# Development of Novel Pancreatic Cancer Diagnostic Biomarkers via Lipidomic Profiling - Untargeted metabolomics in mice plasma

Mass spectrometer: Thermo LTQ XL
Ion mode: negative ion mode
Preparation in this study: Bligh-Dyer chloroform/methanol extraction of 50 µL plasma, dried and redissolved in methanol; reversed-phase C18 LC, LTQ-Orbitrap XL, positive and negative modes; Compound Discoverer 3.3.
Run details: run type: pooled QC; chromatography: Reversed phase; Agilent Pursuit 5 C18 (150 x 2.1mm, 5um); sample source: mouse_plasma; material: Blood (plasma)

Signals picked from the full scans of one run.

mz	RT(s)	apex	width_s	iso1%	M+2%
562.3	215	1.0e5	6	-	-
452.3	215	6.2e4	4	-	-
405.2	218	9.5e4	4	-	-
270.2	218	8.8e4	4	-	-
613.3	220	8.4e4	4	-	-
271.2	220	1.0e5	22	-	-
538.3	221	2.9e5	5	-	-
613.3	222	9.9e4	3	-	-
435.2	222	8.5e4	2	-	-
525.3	223	1.4e5	3	-	-
327.2	224	2.0e5	4	-	-
250.1	224	9.4e4	6	-	-
303.2	224	2.5e5	4	-	-
504.3	224	1.4e5	4	-	-
554.3	224	1.2e5	4	-	-
566.3	224	1.0e5	3	-	-
279.2	225	3.3e5	5	-	-
476.3	226	8.7e5	4	26	-
249.1	226	1.3e5	3	-	-
270.2	226	1.1e5	3	-	-
405.2	227	1.2e5	3	-	-
612.3	228	5.1e5	4	34	-
588.3	229	8.7e5	5	33	-
524.3	229	5.3e5	4	29	-
500.3	231	8.0e5	4	25	-
295.2	231	1.5e5	3	-	-
564.3	232	3.0e6	6	30	5
476.3	233	1.1e6	4	24	-
419.2	233	5.5e5	4	23	-
284.2	233	5.3e5	4	-	-
240.2	233	3.1e5	4	-	-
504.3	233	2.4e5	5	-	-
554.3	233	1.3e5	5	-	-
115.3	233	8.9e4	3	-	-
615.3	233	2.5e5	4	-	-
541.3	237	4.2e5	5	17	-
333.2	237	1.7e5	3	-	-
169.0	237	9.1e4	8	-	-
608.3	237	5.8e4	2	-	-
257.2	238	9.1e4	5	-	-
113.0	239	1.6e5	8	-	-
363.2	239	1.3e5	4	-	-
590.3	241	1.9e5	4	-	-
566.3	241	4.4e5	4	24	-
173.0	242	1.4e5	6	-	-
335.2	244	6.8e5	4	20	-
478.3	244	1.8e5	3	-	-
540.3	244	4.8e6	6	27	5
480.3	244	4.4e5	6	-	-
377.3	245	6.1e5	4	22	-
452.3	246	2.9e6	4	21	-
255.2	246	4.5e5	5	-	-
417.2	246	3.4e5	5	-	-
285.2	246	3.1e5	5	-	-
298.2	246	2.6e5	4	-	-
530.3	246	1.6e5	7	-	-
299.3	247	4.8e5	9	-	-
311.3	247	1.5e5	2	-	-
325.3	247	1.4e5	6	-	-
297.2	248	2.6e5	6	-	-
566.3	249	1.5e6	5	28	-
506.3	249	1.2e5	3	-	-
173.0	250	1.6e5	4	-	-
281.2	250	1.4e5	3	-	-
478.3	251	9.3e5	4	23	-
465.3	252	5.9e6	8	30	5
271.2	252	1.1e6	4	18	-
433.3	254	8.5e5	5	24	-
377.3	254	2.8e5	4	-	-
533.3	254	1.2e5	4	-	-
298.2	254	8.7e5	4	-	-
277.2	254	1.7e5	3	-	-
493.4	255	1.8e5	4	-	-
479.3	257	2.4e5	6	-	-
349.2	257	1.9e5	3	-	-
592.4	258	9.4e4	2	-	-
297.2	259	1.2e5	3	-	-
447.3	259	2.8e6	4	28	5
312.3	259	2.8e6	4	20	-
268.2	259	1.4e6	5	18	-
554.3	259	2.5e5	4	-	-
113.0	262	2.8e5	16	-	-
526.3	262	1.4e5	4	-	-
395.2	263	1.3e5	3	-	-
327.2	265	2.5e6	4	23	-
313.3	265	3.8e5	17	-	-
745.6	265	2.3e5	6	-	-
569.4	265	2.1e5	4	-	-
283.2	265	1.9e5	3	-	-
670.6	265	1.5e5	3	-	-
191.0	266	5.0e5	4	-	-
669.6	267	3.6e5	9	-	-
659.5	267	2.0e5	5	-	-
303.2	267	9.0e5	4	20	-
282.2	267	1.5e5	2	-	-
363.2	268	7.7e5	6	-	-
349.3	269	1.2e6	4	19	29
327.3	270	3.5e5	12	-	-
347.3	270	8.9e5	4	-	-
363.2	271	5.9e6	4	23	4
299.3	271	5.6e5	4	-	-
279.2	271	1.4e6	4	20	-
326.3	272	5.2e5	4	-	-
405.3	272	3.0e5	3	-	-
389.2	272	2.9e5	4	-	-
282.2	272	2.5e5	4	-	-
568.4	273	1.4e6	8	32	-
461.3	273	6.9e5	4	28	-
374.2	273	4.3e5	7	-	-
480.3	273	1.7e6	4	24	-
283.3	273	2.0e5	4	-	-
508.3	274	8.6e4	3	-	-
389.3	275	2.0e5	3	-	-
205.0	275	1.3e5	3	-	-
173.0	275	2.0e5	6	-	-
330.2	278	1.4e5	2	-	-
329.2	280	2.9e5	3	-	-
378.3	280	1.0e5	2	-	-
297.3	280	2.2e5	2	-	-
461.3	281	4.2e6	4	27	4
326.3	281	3.4e6	4	20	-
299.3	282	4.2e5	5	-	-
113.0	284	2.9e5	6	-	-
377.3	285	6.7e5	4	-	-
459.3	285	2.9e5	4	-	-
365.2	286	2.5e5	2	-	-
475.3	287	2.2e7	4	29	4
340.3	287	1.7e7	4	22	2
296.3	287	8.0e6	4	19	-
255.2	287	6.7e5	4	-	-
355.3	287	3.5e5	16	-	-
339.2	287	3.0e5	2	-	-
431.3	287	4.2e5	4	-	-
374.2	288	2.3e5	2	-	-
857.5	290	8.1e5	6	55	-
465.3	291	1.3e6	5	31	-
281.2	291	5.6e5	4	-	-
883.5	291	4.7e5	4	51	-
833.5	291	4.3e5	4	-	-
77.2	291	2.9e5	5	-	-
93.4	291	2.7e5	3	-	-
539.3	291	2.5e5	4	-	-
341.3	291	4.5e5	13	-	-
115.3	291	4.1e5	5	-	-
369.3	291	4.0e5	12	-	-
355.3	291	3.9e5	9	-	-
145.9	291	3.4e5	6	-	-
327.3	291	3.4e5	14	-	-
404.3	291	2.9e5	4	-	-
191.0	293	5.4e5	3	-	-
476.3	295	1.9e5	3	-	-
383.4	295	2.6e5	10	-	-
490.3	295	2.1e5	2	-	-
313.3	295	2.1e5	7	-	-
433.3	298	7.8e5	4	-	-
411.3	298	5.7e5	5	-	-
309.2	299	2.8e5	3	-	-
391.3	299	1.2e7	4	25	4
375.3	299	8.4e5	5	-	-
429.2	299	2.4e5	3	-	-
413.3	299	2.1e5	3	-	-
377.3	300	2.3e6	6	22	-
379.3	300	7.2e5	6	-	-
427.3	300	6.4e5	5	-	-
310.3	300	4.4e5	5	-	-
897.5	300	2.4e5	4	-	-
354.3	301	9.4e5	4	23	-
489.3	301	1.5e6	4	29	-
402.3	303	2.1e5	4	-	-
369.3	303	1.2e5	2	-	-
421.3	303	2.9e5	2	-	-
873.5	303	1.7e5	4	-	-
417.3	304	4.3e5	3	-	-
849.5	306	2.3e5	5	-	-
899.5	306	1.3e5	4	-	-
115.3	306	2.7e5	5	-	-
77.2	306	1.9e5	8	-	-
93.4	306	1.7e5	4	-	-
106.0	307	1.2e5	3	-	-
93.4	307	1.7e5	6	-	-
885.5	308	1.3e6	9	52	15
115.3	310	3.3e5	8	-	-
466.3	310	2.0e5	10	-	-
489.3	311	2.6e6	4	28	-
354.3	311	1.8e6	4	24	-
145.9	311	3.5e5	19	-	-
77.2	311	2.5e5	9	-	-
115.3	312	4.4e5	14	-	-
861.5	312	2.1e5	4	-	-
337.3	314	1.9e5	3	-	-
503.3	317	1.1e7	6	33	4
368.3	317	1.0e7	6	25	3
324.3	317	4.0e6	6	21	-
459.3	317	2.0e5	3	-	-
77.2	319	3.0e5	16	-	-
93.4	319	2.8e5	17	-	-
77.2	319	2.4e5	15	-	-
402.3	320	4.2e5	3	-	-
393.2	320	2.9e5	2	-	-
367.2	320	7.7e5	3	-	-
465.3	321	6.7e5	6	29	-
341.3	321	1.7e5	5	-	-
353.3	321	4.3e5	4	-	-
369.3	322	3.8e5	10	-	-
355.3	322	3.8e5	6	-	-
383.4	322	3.8e5	7	-	-
397.4	322	3.6e5	7	-	-
393.3	322	5.7e5	3	-	-
115.3	322	3.2e5	17	-	-
411.4	322	2.7e5	8	-	-
473.3	326	1.4e5	2	-	-
901.5	327	4.5e5	5	59	-
877.5	329	5.0e5	4	42	-
77.2	329	2.1e5	10	-	-
115.3	329	2.0e5	5	-	-
503.3	330	1.1e6	4	30	-
368.3	330	6.8e5	4	-	-
459.3	330	2.5e5	3	-	-
455.3	330	1.3e6	4	24	-
337.3	330	4.3e5	6	-	-
457.3	330	4.2e5	4	-	-
441.3	330	3.7e5	4	-	-
324.3	331	2.1e5	4	-	-
419.3	331	1.5e7	5	27	4
403.3	331	1.2e6	5	26	-
439.3	332	1.0e6	5	25	-
352.3	334	3.0e5	6	-	-
579.4	334	2.3e5	4	-	-
370.3	334	1.4e5	3	-	-
487.3	334	2.3e5	5	-	-
386.3	334	2.3e5	3	-	-
521.3	334	1.4e5	2	-	-
215.0	336	8.9e4	72	-	-
449.3	336	6.8e5	4	27	-
411.4	336	1.3e5	25	-	-
465.3	336	1.2e5	24	-	-
397.4	337	1.3e5	24	-	-
445.3	339	3.5e6	5	29	5
481.3	339	2.5e5	4	-	-
425.4	339	1.0e5	24	-	-
383.4	340	1.6e5	17	-	-
369.3	340	1.3e5	15	-	-
433.3	341	4.1e5	5	27	-
885.5	341	1.5e5	12	-	-
402.3	341	1.2e5	3	-	-
115.3	342	1.0e5	7	-	-
886.6	344	7.5e4	4	-	-
145.9	345	1.0e5	11	-	-
439.4	345	7.7e4	21	-	-
115.3	346	1.2e5	7	-	-
145.9	346	8.8e4	9	-	-
352.3	347	1.2e6	4	21	-
487.3	347	7.0e5	4	28	-
355.3	347	1.4e5	7	-	-
338.3	348	8.4e5	5	23	-
473.3	348	5.8e5	4	30	-
531.4	350	1.6e5	4	-	-
396.3	350	1.2e5	4	-	-
271.2	353	6.1e4	32	-	-
341.3	353	5.6e4	5	-	-
243.2	353	5.5e4	6	-	-
257.2	353	6.4e4	32	-	-
285.2	353	6.2e4	27	-	-
250.1	353	5.7e4	4	-	-
327.3	353	5.6e4	6	-	-
299.3	354	6.5e4	20	-	-
533.3	356	7.7e4	4	-	-
139.0	356	6.4e4	16	-	-
719.6	357	2.6e5	5	37	25
729.6	357	2.5e5	5	46	-
113.0	357	2.0e5	27	-	-
398.3	357	1.6e5	4	-	-
778.6	357	9.3e4	5	-	-
145.9	357	8.9e4	22	-	-
77.2	357	7.8e4	11	-	-
93.4	357	7.2e4	6	-	-
169.0	357	9.7e4	74	-	-
249.0	357	6.2e4	14	-	-
699.6	358	1.0e5	5	-	-
115.3	359	1.0e5	17	-	-
709.6	359	6.1e4	3	-	-
327.3	361	4.9e4	8	-	-
366.3	362	2.7e5	6	-	-
501.3	362	2.3e5	4	31	-
243.2	362	4.8e4	3	-	-
414.3	364	2.4e5	5	31	-
370.3	364	8.6e4	4	-	-
367.3	364	6.1e4	3	-	-
653.6	365	2.8e5	5	41	-
643.6	365	2.2e5	5	43	24
369.3	366	5.7e4	4	-	-
515.4	369	3.7e5	6	37	-
398.3	369	2.9e5	5	22	-
447.3	369	9.5e4	5	-	-
380.4	370	5.8e5	6	24	-
533.3	370	1.5e5	5	-	-
173.1	370	5.1e4	18	-	-
414.3	371	2.8e5	5	29	-
549.3	371	1.7e5	5	39	-
745.5	371	9.8e4	6	-	-
370.3	371	9.8e4	5	-	-
467.3	371	5.5e4	12	-	-
299.3	374	4.4e4	12	-	-
243.2	374	3.7e4	12	-	-
327.3	374	3.4e4	5	-	-
366.3	376	2.6e5	5	21	-
501.3	376	2.2e5	5	29	-
115.3	379	5.0e4	13	-	-
473.4	379	3.8e4	3	-	-
760.6	379	3.9e4	3	-	-
313.3	381	3.2e4	6	-	-
229.2	381	3.0e4	6	-	-
115.3	382	5.4e4	12	-	-
380.4	386	1.2e6	6	27	-
515.4	386	7.4e5	6	35	5
336.4	386	3.6e4	3	-	-
383.4	388	4.8e4	7	-	-
77.2	388	3.1e4	6	-	-
93.4	388	3.0e4	25	-	-
744.6	389	2.4e5	6	48	-
800.5	389	5.9e4	7	-	-
600.5	389	5.4e4	6	-	-
115.3	389	4.7e4	10	-	-
250.1	392	7.3e4	71	-	-
850.6	392	3.1e4	5	-	-
173.0	394	3.0e5	37	-	-
173.1	394	3.9e4	7	-	-
285.2	394	2.5e4	7	-	-
243.2	394	2.3e4	6	-	-
271.2	395	2.3e4	4	-	-
77.2	397	2.3e4	4	-	-
826.6	398	6.7e4	7	51	-
207.0	399	2.9e4	6	-	-
187.0	400	1.2e5	32	-	-
175.0	400	8.7e4	27	-	-
423.3	400	4.5e4	5	-	-
193.0	402	3.2e4	16	-	-
160.9	402	3.6e4	16	-	-
425.4	403	2.2e4	10	-	-
115.3	404	4.5e4	18	-	-
449.3	404	3.1e4	4	-	-
669.6	404	2.3e4	13	-	-
285.2	404	2.2e4	6	-	-
747.6	404	1.5e5	5	43	-
659.5	404	3.8e4	3	-	-
115.3	404	3.5e4	21	-	-
115.3	404	2.6e4	4	-	-
299.3	404	2.5e4	9	-	-
171.0	407	1.4e4	3	-	-
103.0	412	1.6e5	18	-	-
513.3	412	3.5e4	6	-	-
153.0	412	2.1e4	18	-	-
762.5	412	9.8e4	6	45	-
850.6	412	4.9e4	8	46	-
207.0	412	3.3e4	16	-	-
327.2	412	1.9e4	4	-	-
582.5	416	1.8e5	6	38	-
356.3	416	3.8e4	4	-	-
536.5	416	2.1e4	4	-	-
171.0	418	1.5e4	19	-	-
826.6	419	6.2e4	6	51	-
738.5	422	3.7e4	7	48	-
451.3	422	1.6e4	5	-	-
111.0	423	5.6e4	10	-	-
802.6	428	8.1e4	12	44	-
764.5	428	2.9e4	6	44	-
714.5	430	6.8e4	6	43	-
279.2	431	1.7e4	4	-	-
828.6	435	6.0e4	7	55	-
187.0	436	1.2e5	4	-	-
207.0	436	4.3e4	3	-	-
175.0	436	1.1e5	5	-	-
746.5	438	1.2e5	8	-	-
160.9	438	7.1e4	3	-	-
584.5	438	6.7e4	3	-	-
193.0	438	6.3e4	2	-	-
229.2	439	6.9e4	4	-	-
740.5	439	1.3e5	6	-	-
243.2	441	1.0e5	5	-	-
772.5	441	1.7e5	5	-	-
469.3	443	1.2e6	6	25	-
113.0	443	2.2e5	6	-	-
103.0	443	2.0e5	15	-	-
327.3	443	1.7e5	9	-	-
285.2	443	1.5e5	10	-	-
355.3	443	1.4e5	11	-	-
257.2	443	1.4e5	11	-	-
722.5	444	2.4e6	5	44	11
495.3	444	6.8e5	9	28	-
115.3	444	3.0e5	8	-	-
303.2	444	2.5e5	6	-	-
77.2	444	2.2e5	7	-	-
93.4	444	2.0e5	8	-	-
115.3	444	1.8e5	6	-	-
341.3	444	1.4e5	10	-	-
453.4	444	1.3e5	10	-	-
115.3	444	2.9e5	7	-	-
145.9	444	2.4e5	7	-	-
299.3	444	2.3e5	9	-	-
764.5	444	1.9e5	4	-	-
